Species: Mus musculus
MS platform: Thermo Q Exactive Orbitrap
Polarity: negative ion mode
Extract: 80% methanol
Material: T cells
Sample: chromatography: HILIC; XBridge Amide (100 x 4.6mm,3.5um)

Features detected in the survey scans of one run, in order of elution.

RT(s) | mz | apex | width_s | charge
334 | 238.9938 | 1.0e5 | 57 | -
334 | 200.1291 | 8.3e4 | 54 | -
334 | 158.9949 | 5.7e4 | 62 | -
334 | 116.0856 | 4.3e4 | 99 | -
334 | 206.0821 | 4.1e4 | 28 | -
334 | 198.0536 | 3.9e4 | 32 | -
334 | 173.0719 | 3.3e4 | 49 | -
334 | 199.0722 | 3.2e4 | 13 | -
334 | 158.0611 | 3.0e4 | 20 | -
334 | 257.1757 | 2.9e4 | 18 | -
336 | 88.0123 | 9.2e4 | 59 | -
336 | 129.9338 | 4.5e4 | 38 | -
336 | 116.2025 | 3.9e4 | 81 | -
336 | 204.0957 | 3.8e4 | 45 | -
336 | 124.0512 | 3.5e4 | 23 | -
336 | 157.0141 | 3.0e4 | 22 | -
336 | 130.1669 | 2.8e4 | 18 | -
337 | 117.0687 | 9.1e4 | 187 | -
337 | 204.0430 | 4.3e4 | 22 | -
337 | 116.0796 | 3.4e4 | 12 | -
339 | 85.0298 | 5.2e5 | 52 | 1
339 | 157.9942 | 2.7e5 | 144 | -
339 | 116.0676 | 1.6e5 | 30 | -
339 | 162.8391 | 6.1e4 | 12 | -
339 | 141.0557 | 5.9e4 | 59 | -
339 | 131.0753 | 5.5e4 | 42 | -
339 | 115.0036 | 4.1e4 | 17 | -
339 | 181.0870 | 3.9e4 | 42 | -
339 | 242.2205 | 3.4e4 | 7 | -
341 | 119.0304 | 7.3e4 | 54 | -
341 | 139.0150 | 5.3e4 | 104 | -
341 | 160.9114 | 4.0e4 | 40 | -
341 | 104.0433 | 3.9e4 | 22 | -
342 | 125.0437 | 2.8e4 | 18 | -
344 | 121.0387 | 1.1e5 | 12 | -
344 | 99.0086 | 1.0e5 | 27 | -
344 | 243.1599 | 7.8e4 | 27 | -
344 | 161.0819 | 6.4e4 | 82 | -
344 | 113.0608 | 5.4e4 | 49 | -
344 | 181.0717 | 5.4e4 | 37 | -
344 | 138.0276 | 4.9e4 | 22 | -
344 | 184.1342 | 4.0e4 | 59 | -
344 | 129.0164 | 3.8e4 | 64 | -
344 | 160.9412 | 3.8e4 | 35 | -
344 | 167.0825 | 3.5e4 | 17 | -
344 | 112.0517 | 3.3e4 | 42 | -
344 | 163.0149 | 3.3e4 | 44 | -
344 | 172.9577 | 3.2e4 | 8 | -
344 | 228.2048 | 3.0e4 | 24 | -
346 | 130.1264 | 2.7e5 | 25 | -
346 | 130.0983 | 8.7e4 | 8 | -
346 | 156.9975 | 6.1e4 | 13 | -
346 | 203.0825 | 4.5e4 | 89 | -
346 | 137.0437 | 3.8e4 | 22 | -
346 | 213.0879 | 2.9e4 | 29 | -
347 | 131.0349 | 3.7e5 | 29 | -
347 | 132.0915 | 3.2e5 | 35 | -
347 | 130.0465 | 2.5e5 | 23 | -
347 | 121.0146 | 5.5e4 | 34 | -
347 | 211.0587 | 5.4e4 | 17 | -
347 | 156.9840 | 4.0e4 | 15 | -
347 | 127.9965 | 3.7e4 | 49 | -
347 | 139.9756 | 3.7e4 | 32 | -
349 | 130.0704 | 1.5e5 | 27 | -
349 | 89.0151 | 1.1e5 | 23 | -
349 | 227.0326 | 5.7e4 | 22 | -
349 | 116.0573 | 4.6e4 | 30 | -
349 | 119.0000 | 3.9e4 | 108 | -
349 | 110.0359 | 3.7e4 | 47 | -
349 | 170.0459 | 3.3e4 | 15 | -
349 | 118.0226 | 3.2e4 | 13 | -
351 | 190.0544 | 3.4e5 | 34 | -
351 | 145.0408 | 2.8e4 | 25 | -
352 | 84.0095 | 3.6e4 | 7 | -
352 | 142.0409 | 3.4e4 | 18 | -
352 | 169.9917 | 3.1e4 | 30 | -
352 | 203.0561 | 2.9e4 | 25 | -
354 | 130.1048 | 1.7e5 | 10 | -
354 | 89.0344 | 1.0e5 | 12 | -
354 | 159.0298 | 5.6e4 | 52 | -
354 | 89.0162 | 5.4e4 | 28 | -
354 | 297.2435 | 4.8e4 | 25 | -
354 | 60.0199 | 4.8e4 | 29 | -
354 | 161.0568 | 3.3e4 | 24 | -
356 | 116.0759 | 1.6e5 | 39 | -
356 | 156.9975 | 5.5e4 | 10 | -
356 | 134.0538 | 3.7e4 | 57 | -
356 | 242.2205 | 3.1e4 | 30 | -
356 | 181.0983 | 3.0e4 | 35 | -
357 | 176.0387 | 1.2e5 | 27 | -
357 | 254.9676 | 7.6e4 | 52 | -
357 | 215.0325 | 4.2e4 | 32 | -
357 | 157.0982 | 4.1e4 | 35 | -
357 | 227.1037 | 3.6e4 | 18 | -
357 | 116.0861 | 3.5e4 | 42 | -
357 | 135.0199 | 3.3e4 | 15 | -
357 | 112.0152 | 3.0e4 | 17 | -
359 | 217.0029 | 1.9e5 | 45 | -
359 | 116.0679 | 1.8e5 | 22 | -
359 | 118.0590 | 8.7e4 | 24 | -
359 | 111.0451 | 5.1e4 | 42 | -
359 | 94.9719 | 3.3e4 | 44 | -
359 | 138.0305 | 3.2e4 | 34 | -
359 | 253.1443 | 2.9e4 | 27 | -
359 | 124.0513 | 2.8e4 | 22 | -
361 | 119.0305 | 9.7e4 | 29 | -
361 | 129.0509 | 8.9e4 | 29 | -
361 | 200.1404 | 5.6e4 | 52 | -
361 | 156.1029 | 3.9e4 | 57 | -
361 | 117.0780 | 3.0e4 | 49 | -
361 | 292.0704 | 2.8e4 | 12 | -
363 | 71.0139 | 2.7e5 | 19 | -
363 | 201.0255 | 9.8e4 | 52 | -
363 | 156.9976 | 6.2e4 | 12 | -
363 | 212.0903 | 6.1e4 | 17 | -
363 | 176.0928 | 5.9e4 | 57 | -
363 | 94.9807 | 4.2e4 | 40 | -
363 | 108.0455 | 3.9e4 | 35 | -
363 | 187.0513 | 3.8e4 | 72 | -
363 | 156.9839 | 3.5e4 | 12 | -
363 | 199.1339 | 3.2e4 | 22 | -
363 | 119.0008 | 3.2e4 | 40 | -
364 | 89.0275 | 3.6e5 | 17 | 1
364 | 179.0382 | 2.3e5 | 282 | -
364 | 223.0198 | 9.7e4 | 42 | -
364 | 111.0087 | 3.7e4 | 69 | -
364 | 121.0450 | 3.4e4 | 42 | -
366 | 599.3202 | 1.2e5 | 7 | -
366 | 166.0179 | 1.2e5 | 15 | -
366 | 129.0193 | 1.0e5 | 7 | -
366 | 132.9000 | 6.2e4 | 12 | -
366 | 188.0926 | 6.1e4 | 25 | -
366 | 120.0666 | 4.7e4 | 74 | -
366 | 116.0789 | 4.3e4 | 42 | -
366 | 123.0087 | 4.1e4 | 12 | -
366 | 129.0949 | 4.0e4 | 81 | -
366 | 196.0284 | 3.8e4 | 17 | -
366 | 116.0630 | 3.1e4 | 22 | -
366 | 232.1338 | 3.1e4 | 12 | -
368 | 199.8049 | 4.0e5 | 8 | -
368 | 136.8916 | 3.4e5 | 12 | -
368 | 130.1273 | 2.8e5 | 24 | -
368 | 173.0043 | 1.9e5 | 10 | -
368 | 214.0277 | 1.6e5 | 10 | -
368 | 135.8946 | 1.4e5 | 10 | -
368 | 132.0940 | 1.3e5 | 25 | 1
368 | 129.0511 | 9.8e4 | 22 | -
368 | 116.1051 | 8.4e4 | 30 | -
368 | 175.0011 | 7.8e4 | 17 | -
368 | 170.8331 | 7.1e4 | 7 | -
368 | 357.0617 | 6.2e4 | 22 | -
368 | 216.0246 | 5.6e4 | 12 | -
368 | 239.0771 | 5.3e4 | 76 | -
368 | 115.0594 | 4.1e4 | 24 | -
368 | 164.0646 | 4.0e4 | 44 | -
368 | 243.0619 | 3.6e4 | 47 | -
368 | 123.9020 | 3.5e4 | 47 | -
368 | 157.0699 | 3.3e4 | 66 | -
369 | 121.0258 | 1.5e5 | 25 | -
369 | 130.0967 | 1.2e5 | 19 | -
369 | 257.8189 | 1.1e5 | 8 | -
369 | 130.1059 | 9.5e4 | 17 | -
369 | 255.8221 | 8.9e4 | 12 | -
369 | 192.0335 | 7.4e4 | 12 | -
369 | 120.9945 | 5.7e4 | 44 | -
369 | 119.0699 | 4.2e4 | 62 | -
369 | 125.0438 | 3.0e4 | 22 | -
369 | 213.1492 | 2.9e4 | 17 | -
369 | 121.0197 | 2.8e4 | 14 | -
371 | 208.9345 | 1.6e5 | 15 | -
371 | 119.0309 | 8.4e4 | 42 | -
371 | 119.0394 | 8.3e4 | 30 | -
371 | 220.9708 | 7.2e4 | 17 | -
371 | 182.8345 | 6.2e4 | 13 | -
371 | 195.0873 | 5.6e4 | 39 | -
371 | 260.1612 | 5.5e4 | 27 | -
371 | 168.8576 | 5.0e4 | 12 | -
371 | 152.0023 | 4.5e4 | 42 | -
371 | 229.1444 | 3.8e4 | 40 | -
371 | 132.8678 | 3.8e4 | 32 | -
373 | 210.9312 | 9.0e4 | 10 | -
373 | 130.0988 | 7.9e4 | 30 | -
373 | 129.9337 | 4.5e4 | 30 | -
373 | 271.2274 | 3.3e4 | 20 | -
373 | 222.9676 | 3.2e4 | 10 | -
374 | 184.8316 | 6.1e4 | 12 | -
374 | 259.0950 | 3.5e4 | 17 | -
374 | 129.0949 | 3.4e4 | 12 | -
376 | 162.8391 | 5.5e5 | 10 | -
376 | 130.0828 | 5.3e5 | 20 | -
376 | 132.9463 | 3.4e5 | 29 | -
376 | 61.9882 | 2.6e5 | 7 | -
376 | 116.9724 | 2.2e5 | 45 | -
376 | 134.9433 | 1.1e5 | 24 | -
376 | 128.8923 | 7.8e4 | 39 | -
376 | 129.0192 | 7.8e4 | 7 | -
376 | 118.9694 | 7.8e4 | 22 | -
376 | 144.8696 | 4.9e4 | 51 | -
376 | 241.0749 | 3.0e4 | 50 | -
378 | 160.8419 | 5.1e5 | 14 | -
378 | 89.0224 | 4.0e5 | 14 | -
378 | 164.8360 | 1.3e5 | 14 | -
378 | 121.0390 | 8.9e4 | 47 | -
378 | 131.0760 | 6.3e4 | 108 | -
378 | 130.1090 | 6.1e4 | 25 | -
378 | 123.0200 | 3.3e4 | 61 | -
379 | 132.9542 | 6.0e4 | 24 | -
381 | 131.0349 | 3.2e5 | 24 | -
381 | 89.0471 | 2.0e5 | 15 | -
386 | 127.0168 | 1.1e5 | 15 | -
386 | 89.0337 | 9.4e4 | 14 | -
386 | 146.8757 | 4.3e4 | 46 | -
388 | 129.0511 | 9.1e4 | 29 | -
388 | 129.0597 | 8.1e4 | 46 | -
388 | 218.9024 | 3.2e4 | 17 | -
390 | 130.0512 | 4.9e5 | 121 | -
390 | 89.0024 | 1.9e5 | 20 | -
390 | 131.0310 | 2.8e4 | 20 | -
391 | 116.0763 | 8.6e4 | 15 | -
391 | 126.0037 | 5.0e4 | 13 | -
391 | 200.1403 | 3.2e4 | 12 | -
398 | 128.0302 | 2.3e5 | 19 | -
398 | 89.0472 | 2.0e5 | 27 | -
398 | 127.0168 | 2.0e5 | 10 | -
398 | 129.0193 | 1.3e5 | 20 | -
398 | 129.0510 | 9.6e4 | 44 | -
398 | 214.9084 | 3.8e4 | 46 | -
398 | 90.0307 | 3.6e4 | 14 | -
398 | 622.0017 | 3.5e4 | 12 | -
400 | 185.0222 | 7.7e4 | 30 | -
401 | 553.9922 | 4.4e4 | 19 | -
401 | 146.0539 | 3.1e4 | 13 | -
403 | 426.3218 | 8.9e4 | 20 | -
405 | 461.9906 | 2.2e5 | 22 | -
405 | 427.6539 | 1.6e5 | 27 | -
405 | 127.9957 | 1.2e5 | 17 | -
405 | 288.7783 | 8.2e4 | 29 | -
405 | 428.9849 | 8.1e4 | 29 | -
405 | 496.3273 | 7.3e4 | 19 | -
405 | 501.6531 | 5.7e4 | 20 | -
405 | 783.0107 | 4.9e4 | 20 | -
405 | 156.0433 | 4.6e4 | 44 | -
405 | 594.4991 | 4.0e4 | 13 | -
406 | 184.0382 | 2.3e5 | 45 | -
406 | 498.3243 | 2.2e5 | 22 | -
406 | 408.9871 | 1.8e5 | 20 | -
406 | 488.4920 | 1.7e5 | 19 | -
406 | 381.4872 | 1.5e5 | 25 | -
406 | 410.9847 | 1.2e5 | 29 | -
406 | 500.9872 | 1.1e5 | 29 | -
406 | 173.1012 | 1.1e5 | 115 | -
406 | 487.4936 | 9.7e4 | 15 | -
406 | 836.6813 | 8.8e4 | 15 | -
406 | 445.3213 | 7.3e4 | 20 | -
406 | 408.6548 | 6.3e4 | 15 | -
406 | 112.9825 | 5.2e4 | 19 | -
406 | 154.0455 | 5.1e4 | 39 | -
406 | 359.9785 | 5.0e4 | 14 | -
406 | 439.4826 | 4.9e4 | 15 | -
406 | 433.4919 | 4.8e4 | 19 | -
406 | 840.0098 | 4.3e4 | 25 | -
406 | 231.9524 | 4.2e4 | 20 | -
406 | 587.9946 | 3.9e4 | 19 | -
406 | 568.9968 | 3.4e4 | 24 | -
408 | 106.9227 | 5.2e5 | 29 | -
408 | 166.0640 | 4.8e5 | 39 | 1
408 | 500.3216 | 1.5e5 | 29 | -
408 | 694.6708 | 1.3e5 | 12 | -
408 | 516.9902 | 1.1e5 | 27 | -
408 | 198.0538 | 1.1e5 | 35 | -
408 | 352.9890 | 8.2e4 | 27 | -
408 | 210.0717 | 6.5e4 | 32 | -
408 | 782.3449 | 5.1e4 | 14 | -
408 | 801.3441 | 4.3e4 | 19 | -
408 | 237.1010 | 4.0e4 | 25 | -
408 | 97.9908 | 3.8e4 | 22 | -
408 | 692.0089 | 3.2e4 | 15 | -
410 | 328.4844 | 5.3e5 | 24 | -
410 | 354.9860 | 4.7e5 | 19 | -
410 | 331.4798 | 3.0e5 | 29 | -
410 | 327.4857 | 2.8e5 | 22 | -
410 | 353.9872 | 1.7e5 | 19 | -
410 | 411.9832 | 1.6e5 | 20 | 1
410 | 384.4828 | 1.4e5 | 22 | -
410 | 551.9917 | 1.3e5 | 12 | -
410 | 146.9670 | 1.3e5 | 24 | -
410 | 302.9809 | 1.2e5 | 19 | -
410 | 178.9496 | 1.2e5 | 24 | -
410 | 696.6673 | 8.9e4 | 14 | -
410 | 784.3405 | 7.9e4 | 17 | -
410 | 129.0138 | 7.9e4 | 34 | -
410 | 544.4899 | 7.5e4 | 19 | -
410 | 446.6527 | 7.0e4 | 22 | -
410 | 443.9901 | 6.8e4 | 22 | -
410 | 493.4846 | 6.7e4 | 12 | -
410 | 180.9466 | 6.6e4 | 24 | -
410 | 837.3485 | 6.5e4 | 27 | -
410 | 515.3256 | 5.7e4 | 19 | -
410 | 839.3449 | 5.0e4 | 19 | -
410 | 541.4947 | 4.9e4 | 8 | -
410 | 276.4792 | 4.7e4 | 22 | -
410 | 304.9778 | 4.7e4 | 12 | -
410 | 360.9773 | 4.6e4 | 10 | -
410 | 595.4983 | 4.2e4 | 15 | -
410 | 514.6611 | 4.2e4 | 15 | -
411 | 330.4812 | 5.5e5 | 22 | -
411 | 301.9826 | 5.3e5 | 27 | -
411 | 108.9197 | 5.1e5 | 25 | -
411 | 167.0481 | 4.9e5 | 27 | -
411 | 462.9892 | 4.5e5 | 29 | -
411 | 464.9862 | 3.4e5 | 29 | 1
411 | 128.0414 | 3.3e5 | 15 | -
411 | 463.9873 | 2.9e5 | 20 | -
411 | 199.9702 | 2.6e5 | 29 | -
411 | 489.4907 | 2.5e5 | 19 | -
411 | 299.9855 | 2.4e5 | 27 | -
411 | 129.0193 | 2.4e5 | 17 | -
411 | 499.6558 | 2.2e5 | 19 | -
411 | 358.9800 | 2.1e5 | 17 | -
411 | 436.4878 | 1.7e5 | 20 | -
411 | 201.0323 | 1.4e5 | 22 | -
411 | 496.9927 | 1.4e5 | 15 | -
411 | 332.4782 | 1.4e5 | 22 | -
411 | 252.9733 | 1.4e5 | 25 | -
411 | 263.1166 | 1.0e5 | 24 | -
411 | 434.4910 | 1.0e5 | 17 | -
411 | 480.6562 | 9.7e4 | 12 | -
411 | 552.6591 | 8.7e4 | 10 | -
411 | 479.9903 | 8.7e4 | 15 | -
411 | 693.3391 | 7.9e4 | 17 | -
411 | 385.4818 | 7.7e4 | 15 | -
411 | 326.4875 | 7.2e4 | 29 | -
411 | 409.3207 | 7.2e4 | 17 | -
411 | 836.0118 | 6.6e4 | 19 | -
411 | 783.6755 | 6.5e4 | 8 | -
411 | 263.0802 | 6.1e4 | 19 | -
411 | 458.9953 | 5.9e4 | 25 | -
411 | 275.4809 | 5.9e4 | 15 | -
411 | 166.0275 | 5.8e4 | 44 | -
411 | 692.6740 | 5.7e4 | 13 | -
411 | 570.9932 | 5.4e4 | 10 | -
411 | 291.2094 | 5.2e4 | 32 | -
411 | 307.9737 | 5.2e4 | 20 | -
411 | 802.0116 | 4.9e4 | 8 | -
411 | 481.9880 | 4.7e4 | 14 | -
411 | 300.9836 | 4.7e4 | 37 | -
411 | 199.0193 | 4.5e4 | 15 | -
411 | 179.0117 | 4.4e4 | 20 | -
411 | 486.4959 | 4.1e4 | 14 | -
411 | 203.0294 | 3.9e4 | 19 | -
411 | 658.0021 | 3.8e4 | 14 | -
411 | 150.0274 | 3.5e4 | 13 | -
413 | 248.9792 | 5.6e5 | 24 | -
413 | 356.9830 | 5.3e5 | 20 | -
413 | 355.9844 | 4.4e5 | 24 | -
413 | 303.9796 | 4.4e5 | 29 | -
413 | 250.9763 | 4.1e5 | 22 | -
413 | 246.9821 | 3.3e5 | 24 | -
413 | 194.0589 | 3.3e5 | 24 | -
413 | 409.9861 | 3.1e5 | 22 | -
413 | 460.9923 | 2.8e5 | 25 | -
413 | 91.9669 | 2.7e5 | 29 | -
413 | 498.9902 | 2.6e5 | 19 | -
413 | 357.9813 | 2.4e5 | 24 | -
413 | 200.0482 | 2.3e5 | 34 | -
413 | 382.4857 | 2.3e5 | 24 | -
413 | 127.0168 | 2.3e5 | 15 | -
413 | 208.0745 | 2.3e5 | 24 | -
413 | 407.9890 | 2.2e5 | 17 | -
413 | 497.6587 | 2.2e5 | 19 | -
413 | 515.9922 | 2.2e5 | 19 | -
413 | 127.9435 | 2.1e5 | 30 | -
413 | 383.4845 | 2.1e5 | 15 | -
413 | 517.9887 | 1.8e5 | 17 | 1
413 | 185.0045 | 1.8e5 | 24 | -
413 | 305.9766 | 1.7e5 | 24 | -
413 | 110.9168 | 1.7e5 | 27 | -
413 | 169.0451 | 1.6e5 | 25 | -
413 | 128.0745 | 1.5e5 | 30 | -
413 | 435.4888 | 1.5e5 | 13 | -
413 | 491.4873 | 1.5e5 | 27 | -
413 | 426.9885 | 1.4e5 | 15 | -
413 | 437.4860 | 1.3e5 | 20 | -
413 | 428.3196 | 1.3e5 | 12 | -
413 | 492.4865 | 1.2e5 | 17 | -
413 | 695.3358 | 1.2e5 | 20 | -
413 | 838.0125 | 1.1e5 | 19 | -
413 | 184.0205 | 1.1e5 | 37 | -
413 | 438.4846 | 1.1e5 | 19 | -
413 | 696.0011 | 1.0e5 | 19 | -
413 | 445.9872 | 9.4e4 | 20 | -
413 | 694.0046 | 9.3e4 | 15 | -
413 | 152.0120 | 8.9e4 | 24 | -
413 | 261.0645 | 8.8e4 | 20 | -
413 | 380.4889 | 8.6e4 | 27 | -
413 | 132.0383 | 8.4e4 | 42 | -
413 | 128.0510 | 8.3e4 | 14 | -
413 | 178.0277 | 7.9e4 | 20 | -
413 | 202.0454 | 7.9e4 | 34 | -
413 | 285.0898 | 7.6e4 | 35 | -
